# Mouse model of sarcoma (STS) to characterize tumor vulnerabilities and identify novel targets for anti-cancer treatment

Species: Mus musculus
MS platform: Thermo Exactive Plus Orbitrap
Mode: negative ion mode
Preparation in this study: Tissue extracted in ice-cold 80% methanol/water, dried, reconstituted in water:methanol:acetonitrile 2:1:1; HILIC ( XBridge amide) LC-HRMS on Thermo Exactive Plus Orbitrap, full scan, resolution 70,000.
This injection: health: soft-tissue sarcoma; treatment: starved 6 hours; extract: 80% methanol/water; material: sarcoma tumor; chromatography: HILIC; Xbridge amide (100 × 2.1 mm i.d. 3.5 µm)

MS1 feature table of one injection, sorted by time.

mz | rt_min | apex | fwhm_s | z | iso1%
116.972 | 2.71 | 2.5e4 | 5 | - | -
227.202 | 2.73 | 2.1e5 | 6 | - | -
89.051 | 2.73 | 1.6e5 | 8 | - | -
626.348 | 2.73 | 1.1e5 | 6 | 1 | 36
442.249 | 2.73 | 7.9e4 | 5 | - | -
406.273 | 2.73 | 6.2e4 | 4 | - | -
174.023 | 2.73 | 5.3e4 | 14 | - | -
70.946 | 2.73 | 4.1e4 | 7 | - | -
185.155 | 2.73 | 2.4e4 | 14 | - | -
142.973 | 2.73 | 2.0e4 | 6 | - | -
225.186 | 2.75 | 1.8e5 | 6 | 1 | 13
125.036 | 2.75 | 8.9e4 | 7 | - | -
130.889 | 2.75 | 7.3e4 | 8 | - | -
146.867 | 2.75 | 6.4e4 | 11 | - | -
128.892 | 2.75 | 5.8e4 | 8 | - | -
440.234 | 2.75 | 5.2e4 | 6 | - | -
404.258 | 2.75 | 4.7e4 | 6 | - | -
442.231 | 2.77 | 4.2e4 | 6 | - | -
578.302 | 2.79 | 2.4e5 | 6 | 1 | 28
332.059 | 2.79 | 1.4e5 | 7 | - | -
134.047 | 2.79 | 1.2e5 | 14 | - | -
602.346 | 2.79 | 7.7e4 | 10 | 1 | 31
334.056 | 2.79 | 6.3e4 | 6 | - | -
559.317 | 2.79 | 3.5e4 | 8 | - | -
168.999 | 2.79 | 3.5e4 | 6 | - | -
184.944 | 2.79 | 3.2e4 | 10 | - | -
132.886 | 2.79 | 3.1e4 | 7 | - | -
356.103 | 2.79 | 2.8e4 | 4 | - | -
528.308 | 2.79 | 2.7e4 | 5 | - | -
263.140 | 2.79 | 2.3e4 | 10 | - | -
296.083 | 2.79 | 1.3e4 | 7 | - | -
148.864 | 2.79 | 1.1e4 | 8 | - | -
283.082 | 2.81 | 1.8e5 | 10 | 1 | 15
514.306 | 2.81 | 1.2e5 | 7 | 1 | 27
526.294 | 2.81 | 8.9e4 | 5 | - | -
144.870 | 2.81 | 6.8e4 | 10 | - | -
538.351 | 2.81 | 6.7e4 | 5 | - | -
223.170 | 2.81 | 6.6e4 | 7 | - | -
619.291 | 2.81 | 5.9e4 | 12 | - | -
298.990 | 2.81 | 5.4e4 | 11 | - | -
